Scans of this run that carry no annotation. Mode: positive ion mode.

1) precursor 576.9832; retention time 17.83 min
265.2992   0.17
276.2349   0.19
294.2436   0.14
337.1700   0.12
378.3033   0.13
393.0904   0.12
477.2804   0.15
495.2436   0.11
531.3058   0.55
532.1718   0.12
536.3770   0.12
541.1517   0.11
547.5215   0.11
548.5813   0.13
549.0244   0.12
553.5231   0.14
554.4930   0.11
557.2953   0.18
558.4902   0.52
559.0592   0.15
559.4622   0.25
575.3393   1.00

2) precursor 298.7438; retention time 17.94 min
130.9655   0.28
159.2081   0.41
180.0718   0.39
256.9846   0.24
263.2980   0.29
273.8105   0.54
274.8185   0.36
280.1894   1.00
281.7092   0.23
283.8698   0.70
284.0381   0.35
296.1221   0.23

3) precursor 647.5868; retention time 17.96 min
189.1355   0.04
235.0413   0.12
273.1036   0.04
291.1306   0.12
329.1678   0.14
330.0809   0.04
347.2815   0.13
348.1969   0.04
385.1771   0.36
386.2090   0.10
403.2803   0.04
423.1777   0.07
441.3014   1.00
442.2824   0.26
479.2961   0.04
535.3500   0.07
536.3240   0.04
591.3519   0.52
592.3824   0.17
628.4104   0.04
629.2745   0.04
629.7085   0.03

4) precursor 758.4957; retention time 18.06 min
559.6047   0.03
576.5385   0.24
577.4788   0.11
738.5374   1.00
739.5017   0.49
740.5091   0.13

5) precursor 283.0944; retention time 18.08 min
164.1499   0.12
181.1133   0.10
184.0253   1.00
201.9615   0.32
203.0065   0.56
204.9508   0.10
219.7818   0.08
220.1413   0.12
221.0645   0.39
221.7769   0.10
226.0084   0.07
241.8338   0.34
245.2777   0.09
247.1794   0.38
258.7881   0.16
259.8071   0.15
260.1746   0.10
262.2606   0.11
263.1705   0.09
264.9691   0.16
265.3167   0.25
266.2714   0.11

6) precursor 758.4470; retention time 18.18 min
576.4232   0.17
576.5492   0.04
577.5095   0.13
737.4840   0.06
737.9792   0.05
738.5524   1.00
739.4986   0.41
740.5352   0.06

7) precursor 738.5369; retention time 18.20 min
259.2175   0.18
276.2679   0.43
277.2334   0.07
294.2653   0.06
300.2761   0.07
377.2824   0.23
378.3220   0.08
396.3649   0.05
456.4082   0.16
457.3559   0.06
474.4123   0.08
482.3242   0.06
538.6501   0.06
539.4841   0.05
556.4588   0.10
557.4623   0.05
558.5002   1.00
559.5066   0.25
560.5519   0.19
561.5382   0.04
576.4441   0.29
577.4900   0.07

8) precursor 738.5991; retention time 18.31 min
259.2753   0.22
276.2665   0.53
277.2667   0.08
294.3550   0.13
300.2640   0.06
377.2971   0.22
378.2700   0.09
456.3238   0.12
474.3366   0.06
538.4585   0.20
556.4266   0.11
557.5012   0.09
558.5262   1.00
559.5385   0.30
560.5989   0.20
561.5604   0.06
574.4627   0.06
576.5134   0.23
577.4521   0.08
690.3299   0.05
718.5810   0.05
736.5495   0.05

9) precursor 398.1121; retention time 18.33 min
159.0370   0.13
199.1669   0.17
217.2046   0.18
253.1618   0.37
254.2229   0.12
269.1582   0.13
270.2009   0.17
271.2091   0.52
272.1462   0.21
298.0134   0.15
310.1729   0.34
311.1898   0.14
312.1956   0.26
327.3357   0.13
337.2615   0.53
338.2795   0.20
363.2696   1.00
364.3284   0.27
378.3581   0.77
379.2930   0.42
381.2359   0.14
396.3988   0.16

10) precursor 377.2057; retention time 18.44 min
155.0481   0.09
157.0995   0.43
159.0676   0.35
160.1125   0.10
171.1281   0.42
183.1169   0.08
195.1482   0.09
197.0827   0.12
209.1488   0.12
211.2357   0.09
213.1093   0.08
223.1125   0.08
225.1653   0.10
249.1359   0.20
250.1865   0.14
251.1748   1.00
252.1026   0.20
253.2449   0.21
293.2163   0.29
305.1523   0.08
357.1668   0.10
361.1764   0.09

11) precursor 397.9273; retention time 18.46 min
199.1129   0.16
251.1184   0.12
252.1107   0.09
253.1417   0.48
254.1557   0.18
271.1954   0.55
305.9532   0.08
310.1273   0.23
311.1526   0.12
312.2434   0.15
337.1989   0.28
338.2099   0.34
339.1554   0.09
350.0358   0.09
363.3036   1.00
364.3277   0.15
373.7584   0.08
374.0710   0.09
374.7661   0.08
378.3586   0.64
379.2939   0.13
381.2886   0.17

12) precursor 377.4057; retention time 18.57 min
155.0601   0.09
157.1098   0.43
159.1485   0.52
171.1434   0.48
185.1656   0.11
195.0617   0.09
197.1268   0.28
209.1767   0.17
211.0986   0.11
223.1407   0.09
224.1653   0.10
249.0939   0.27
250.1649   0.14
251.1538   1.00
252.1476   0.13
253.1638   0.27
293.1548   0.25
294.1686   0.10
296.2970   0.09
332.8847   0.17
353.8129   0.09
360.7811   0.12

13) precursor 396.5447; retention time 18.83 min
157.1906   0.13
251.1795   0.48
253.1931   0.64
269.1793   0.32
271.1417   0.57
293.2180   0.27
310.1349   0.56
311.1711   0.27
336.0856   0.13
337.2443   0.58
338.2519   0.54
363.3308   1.00
364.2625   0.21
376.2748   0.53
377.3062   0.79
378.2479   0.62
378.4209   0.15
379.1741   0.14
379.4482   0.17
381.2693   0.15
382.2294   0.14
388.2145   0.13

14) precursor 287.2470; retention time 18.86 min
123.0984   0.14
135.1514   0.07
147.0541   0.12
161.0662   0.28
163.1160   0.13
165.0403   0.06
173.0399   0.07
175.1216   0.69
187.0702   0.12
189.1256   0.18
203.1548   0.18
204.0542   0.09
213.0618   0.15
217.1565   0.13
227.1518   0.24
231.1579   0.09
243.1327   0.13
245.9156   0.06
263.7726   0.12
267.1326   0.15
269.1759   1.00
270.1293   0.08

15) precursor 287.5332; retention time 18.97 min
100.0841   0.07
121.0870   0.09
123.1507   0.12
135.0527   0.10
147.0927   0.08
159.1708   0.07
161.0972   0.22
175.0792   0.45
185.0424   0.07
189.0838   0.19
191.0266   0.06
199.1680   0.11
203.1039   0.36
213.1279   0.17
217.1117   0.11
241.1251   0.09
243.0618   0.14
259.1630   0.07
263.7463   0.08
268.2056   0.07
269.1936   1.00
270.1866   0.12

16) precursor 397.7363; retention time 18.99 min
131.0982   0.16
199.1292   0.16
217.1891   0.16
226.0882   0.16
251.2147   0.20
252.1473   0.14
253.2003   0.59
254.1736   0.16
269.1536   0.17
271.1591   0.81
272.1805   0.16
308.1096   0.13
310.0948   0.43
311.2048   0.14
337.3423   0.33
338.3449   0.23
363.2976   1.00
364.2621   0.25
378.3244   0.82
379.2063   0.21
379.3741   0.18
381.2340   0.20

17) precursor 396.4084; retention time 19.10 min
177.1336   0.07
197.1296   0.07
199.1314   0.07
217.1763   0.12
251.1611   0.25
253.1831   0.49
254.1585   0.11
269.1758   0.22
270.1862   0.09
271.2012   0.55
272.2645   0.07
293.1960   0.10
311.2154   0.19
337.2490   0.38
338.2717   0.17
363.2739   1.00
364.2453   0.26
376.2897   0.26
377.2686   0.22
378.3094   0.49
379.2932   0.13
381.2742   0.11

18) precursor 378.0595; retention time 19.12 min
143.0921   0.15
145.1721   0.20
155.1083   0.15
157.1046   0.83
159.1318   0.82
171.1019   0.89
183.1183   0.17
185.1047   0.36
197.1310   0.47
199.1297   0.26
201.1561   0.21
211.0997   0.23
213.0891   0.18
239.1594   0.21
251.1934   0.75
253.1871   1.00
254.1684   0.15
267.1042   0.22
269.1785   0.17
293.1715   0.30
295.2318   0.56
309.2286   0.61

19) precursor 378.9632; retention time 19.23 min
145.0950   0.33
147.0882   0.13
155.1022   0.14
157.1317   0.39
159.1068   0.45
171.1287   0.57
172.0600   0.13
173.0981   0.12
185.1187   0.24
197.1300   0.24
199.1348   0.35
211.1516   0.12
213.1338   0.21
225.1651   0.15
239.1924   0.35
251.1913   0.15
253.1656   1.00
254.2842   0.18
255.2411   0.20
281.1895   0.12
295.1879   0.44
309.2122   0.56

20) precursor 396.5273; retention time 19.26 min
157.0980   0.17
160.1261   0.15
173.0886   0.23
197.0521   0.15
199.1899   0.34
217.1273   0.30
226.0832   0.14
229.1276   0.20
253.1137   0.39
254.1450   0.17
269.1470   0.33
271.1695   0.79
311.2329   0.21
337.3015   0.73
338.2892   0.49
363.2957   1.00
364.2438   0.31
374.1355   0.17
377.3494   0.50
378.1739   0.32
378.3938   0.33
379.2718   0.25

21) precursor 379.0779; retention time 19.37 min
129.1353   0.15
145.0816   0.31
157.1446   0.56
159.0983   0.58
171.1361   0.72
185.1324   0.14
197.1465   0.23
199.0974   0.37
213.1415   0.26
215.1908   0.18
239.1644   0.30
247.2454   0.14
251.1275   0.39
253.1869   1.00
254.1099   0.13
255.1509   0.13
269.2337   0.18
281.1138   0.24
283.1447   0.13
293.2084   0.45
295.2141   0.86
309.2385   0.74

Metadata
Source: Fungi
Instrument: amaZon X
Preparation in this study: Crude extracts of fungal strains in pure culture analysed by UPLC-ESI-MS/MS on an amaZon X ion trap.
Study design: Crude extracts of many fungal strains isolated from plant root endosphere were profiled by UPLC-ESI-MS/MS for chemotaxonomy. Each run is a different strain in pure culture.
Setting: root endosphere isolate
Method: UPLC-ESI-MS/MS, amaZon X
Material: crude extract of pure fungal culture
Study: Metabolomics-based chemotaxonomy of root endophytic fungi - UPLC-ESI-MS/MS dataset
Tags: Endophytes, Fungi
